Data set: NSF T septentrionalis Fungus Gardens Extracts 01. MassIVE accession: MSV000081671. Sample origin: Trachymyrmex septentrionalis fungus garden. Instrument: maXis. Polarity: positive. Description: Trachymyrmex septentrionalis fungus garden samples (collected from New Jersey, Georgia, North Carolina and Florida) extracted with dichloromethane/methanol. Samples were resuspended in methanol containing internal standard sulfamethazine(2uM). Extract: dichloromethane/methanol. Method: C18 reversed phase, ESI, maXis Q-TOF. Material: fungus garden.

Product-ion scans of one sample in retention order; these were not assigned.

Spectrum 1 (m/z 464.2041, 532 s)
```
  179.0836[15]
  199.1143[17]
  220.1359[14]
  229.1029[15]
  231.1029[14]
  237.1274[14]
  268.0814[15]
  335.1967[14]
  346.1284[28]
  347.1315[14]
  386.1500[32]
  405.2959[19]
  462.4091[16]
  464.2061[100]
```

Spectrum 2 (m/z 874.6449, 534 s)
```
  191.0744[3]
  232.1298[3]
  311.2937[100]
  312.2983[15]
  362.3502[4]
  399.3517[3]
  447.2513[2]
  523.4818[4]
  533.2897[3]
  535.4711[3]
  664.6011[3]
  735.4646[4]
  871.5776[5]
  874.6335[3]
```

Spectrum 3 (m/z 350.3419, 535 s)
```
  178.1651[16]
  197.1455[11]
  218.0974[12]
  233.2289[33]
  253.2361[14]
  268.2601[42]
  269.2661[16]
  270.2689[24]
  293.2378[11]
  306.1502[12]
  310.3110[15]
  330.2225[11]
  331.2256[33]
  350.3445[100]
```

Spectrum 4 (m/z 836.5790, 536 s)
```
  168.0692[4]
  206.0189[5]
  248.0305[5]
  249.0668[6]
  273.0568[5]
  283.0153[4]
  284.0565[7]
  291.0725[7]
  575.5103[6]
  663.3502[4]
  780.5435[4]
  808.0263[4]
  833.5240[5]
  836.5754[100]
```

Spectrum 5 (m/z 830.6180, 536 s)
```
  211.1344[15]
  235.1125[8]
  311.2931[92]
  339.1869[22]
  351.2710[11]
  413.2152[30]
  431.2336[10]
  641.3563[90]
  642.3551[33]
  643.3671[10]
  659.3680[38]
  813.5013[100]
  814.5042[39]
  815.5024[20]
```

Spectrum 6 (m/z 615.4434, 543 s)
```
  217.1594[2]
  239.1446[3]
  265.1581[4]
  266.1604[1]
  295.2054[18]
  296.2082[4]
  312.2994[2]
  337.2187[1]
  343.2064[21]
  344.2103[6]
  448.1385[2]
  463.2674[2]
  597.5663[2]
  615.4443[100]
```

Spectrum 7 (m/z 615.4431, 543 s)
```
  217.1550[3]
  255.1195[2]
  295.2051[14]
  296.2100[5]
  329.2383[3]
  343.2055[28]
  344.2129[6]
  463.2611[2]
  597.2686[2]
  597.5657[8]
  598.5620[4]
  613.3311[3]
  613.3892[3]
  615.4424[100]
```

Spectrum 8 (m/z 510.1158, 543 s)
```
  167.9939[12]
  176.1419[72]
  177.1498[14]
  186.1339[6]
  227.0660[9]
  251.0454[7]
  261.0560[20]
  277.0644[10]
  310.1513[21]
  311.1443[6]
  343.1289[100]
  344.1427[24]
  345.1309[7]
  508.5342[6]
```

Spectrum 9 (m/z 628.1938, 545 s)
```
  223.0641[40]
  225.0418[47]
  266.1372[16]
  281.0550[13]
  285.0096[47]
  299.0624[48]
  300.0623[10]
  303.0166[13]
  341.0170[15]
  355.0724[100]
  356.0716[25]
  357.0699[11]
  359.0291[31]
  373.0823[15]
```

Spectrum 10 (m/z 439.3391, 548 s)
```
  171.1054[7]
  216.1104[7]
  239.1776[6]
  263.1633[8]
  315.0895[6]
  325.2848[6]
  338.3430[16]
  339.3445[15]
  367.7956[6]
  381.0819[8]
  404.2016[6]
  436.3800[12]
  437.3392[7]
  439.3392[100]
```

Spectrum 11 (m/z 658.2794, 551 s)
```
  217.1582[28]
  237.1296[19]
  281.1622[13]
  295.2054[100]
  296.2120[24]
  388.2333[12]
  404.1130[40]
  413.2469[14]
  491.2903[25]
  554.2180[14]
  599.4304[23]
  600.4214[11]
  655.4306[13]
  658.2786[69]
```

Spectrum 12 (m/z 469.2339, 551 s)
```
  187.1300[10]
  204.1427[10]
  209.1323[9]
  220.1646[23]
  221.0893[13]
  246.1849[42]
  247.1942[67]
  278.1581[100]
  288.1774[9]
  302.0848[11]
  302.2509[20]
  315.2057[13]
  413.2900[11]
  466.4516[14]
```

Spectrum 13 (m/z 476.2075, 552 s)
```
  167.9928[22]
  199.9636[18]
  239.1380[18]
  240.1472[19]
  245.1069[17]
  260.0175[26]
  261.0212[17]
  316.0806[46]
  364.0822[29]
  364.3570[25]
  372.1412[17]
  420.1453[89]
  422.1440[21]
  476.2050[100]
```

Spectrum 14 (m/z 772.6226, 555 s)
```
  173.1318[100]
  184.0758[16]
  185.1353[17]
  195.0022[45]
  255.2092[34]
  256.2144[14]
  256.2702[12]
  299.2596[11]
  303.3005[13]
  321.3155[17]
  338.3412[70]
  339.3450[21]
  364.3556[14]
  413.2714[16]
```

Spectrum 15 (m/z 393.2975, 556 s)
```
  182.1267[11]
  215.0863[10]
  217.1937[15]
  259.2378[13]
  281.1742[9]
  286.3062[9]
  287.1368[13]
  333.1416[9]
  346.1680[11]
  365.3681[14]
  391.2206[10]
  391.3106[15]
  391.3972[13]
  393.2984[100]
```

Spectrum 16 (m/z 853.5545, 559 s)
```
  184.0387[21]
  193.0963[30]
  206.0255[14]
  231.0539[16]
  248.0316[46]
  249.0636[62]
  266.0417[62]
  273.0626[44]
  284.0523[64]
  291.0747[100]
  309.0840[61]
  327.0945[58]
  352.3572[22]
  807.9988[68]
```

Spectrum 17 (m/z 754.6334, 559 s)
```
  184.0778[4]
  282.2788[4]
  364.3568[100]
  365.3626[33]
  388.3593[6]
  390.3694[6]
  391.3719[4]
  393.2990[14]
  413.2646[7]
  443.3376[5]
  711.9530[4]
  751.4611[9]
  752.4619[4]
  752.5009[4]
```

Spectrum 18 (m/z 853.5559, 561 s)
```
  184.0351[33]
  193.0977[17]
  206.0202[14]
  248.0322[29]
  249.0627[28]
  266.0442[22]
  273.0640[30]
  284.0515[51]
  291.0736[71]
  309.0854[39]
  327.0978[50]
  352.3606[26]
  807.9960[100]
  809.0089[20]
```

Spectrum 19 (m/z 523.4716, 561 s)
```
  188.1527[17]
  238.2139[23]
  251.0493[100]
  252.0524[14]
  261.2173[14]
  354.0917[14]
  378.1919[15]
  383.2670[14]
  520.1783[14]
  520.3644[16]
  520.5000[18]
  521.1814[15]
  521.3516[16]
  523.4721[27]
```

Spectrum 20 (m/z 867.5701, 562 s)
```
  198.0527[49]
  248.0308[21]
  263.0801[7]
  266.0432[28]
  284.0536[52]
  305.0908[33]
  323.0996[100]
  324.1025[10]
  341.1095[99]
  364.3579[8]
  533.2429[7]
  551.5052[8]
  593.2830[8]
  865.5434[11]
```

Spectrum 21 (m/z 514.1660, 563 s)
```
  202.0705[5]
  216.0921[18]
  231.1171[100]
  232.1208[20]
  248.0552[6]
  255.1192[10]
  281.1169[6]
  282.0460[21]
  325.1398[7]
  344.1422[5]
  346.0826[6]
  498.2832[6]
  512.4304[6]
  512.5108[14]
```

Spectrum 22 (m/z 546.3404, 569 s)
```
  176.1145[8]
  191.1434[88]
  206.0993[100]
  207.0999[12]
  209.1016[10]
  229.1049[9]
  309.2872[8]
  314.1516[8]
  325.2159[7]
  371.2027[8]
  530.3004[8]
  543.4810[8]
  544.5067[14]
  546.3420[39]
```

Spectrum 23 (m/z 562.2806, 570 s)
```
  189.1269[3]
  191.1445[3]
  231.1749[4]
  233.1538[5]
  247.2054[100]
  248.2090[18]
  282.2793[8]
  310.3108[9]
  339.2342[3]
  356.1129[11]
  357.1168[3]
  395.2949[7]
  506.2185[4]
  562.2801[17]
```

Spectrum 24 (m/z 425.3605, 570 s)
```
  199.0270[4]
  241.1937[4]
  258.1863[4]
  260.0197[8]
  299.1635[12]
  314.1890[13]
  316.0869[5]
  326.2860[4]
  343.1917[4]
  355.2306[7]
  356.2309[4]
  371.2659[4]
  372.1461[8]
  425.3590[100]
```

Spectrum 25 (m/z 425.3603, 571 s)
```
  170.0975[11]
  215.1440[11]
  231.0444[14]
  260.0227[11]
  273.2613[10]
  283.1497[11]
  316.0852[24]
  349.2854[10]
  356.2360[9]
  372.1431[15]
  422.2736[9]
  423.3381[16]
  423.3837[23]
  425.3600[100]
```

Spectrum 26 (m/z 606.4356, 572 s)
```
  235.1364[7]
  276.1577[40]
  277.1610[5]
  304.1549[36]
  305.1579[6]
  322.1673[100]
  323.1645[24]
  324.1660[6]
  388.2833[5]
  389.2884[5]
  430.3231[7]
  434.2918[16]
  546.4248[7]
  606.4343[15]
```

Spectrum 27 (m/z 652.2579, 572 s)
```
  191.1416[9]
  247.2054[23]
  337.2170[6]
  446.0914[100]
  447.0920[27]
  448.0969[16]
  495.4372[38]
  496.4429[12]
  596.1917[68]
  597.2001[29]
  598.1869[11]
  598.2300[9]
  649.4780[8]
  652.2578[44]
```

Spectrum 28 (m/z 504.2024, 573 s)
```
  175.1081[29]
  191.1427[71]
  192.1441[25]
  251.0459[100]
  253.1556[14]
  314.0657[42]
  330.0970[25]
  339.1719[18]
  377.2002[15]
  392.0804[22]
  448.1399[30]
  449.1452[18]
  502.4403[21]
  504.2032[60]
```

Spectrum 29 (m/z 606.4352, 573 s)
```
  217.1263[6]
  235.1331[5]
  258.1486[6]
  262.1440[4]
  276.1598[35]
  277.1633[7]
  280.1495[5]
  304.1545[27]
  322.1657[100]
  323.1682[20]
  388.2864[18]
  416.2829[7]
  434.2911[27]
  546.4149[11]
```

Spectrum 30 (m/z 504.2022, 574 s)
```
  175.1097[21]
  191.1465[26]
  192.1452[22]
  200.0377[12]
  251.0483[100]
  314.0654[12]
  330.1041[26]
  354.0983[16]
  390.2178[12]
  444.2368[13]
  502.3975[17]
  502.4377[14]
  502.4727[20]
  504.2052[39]
```
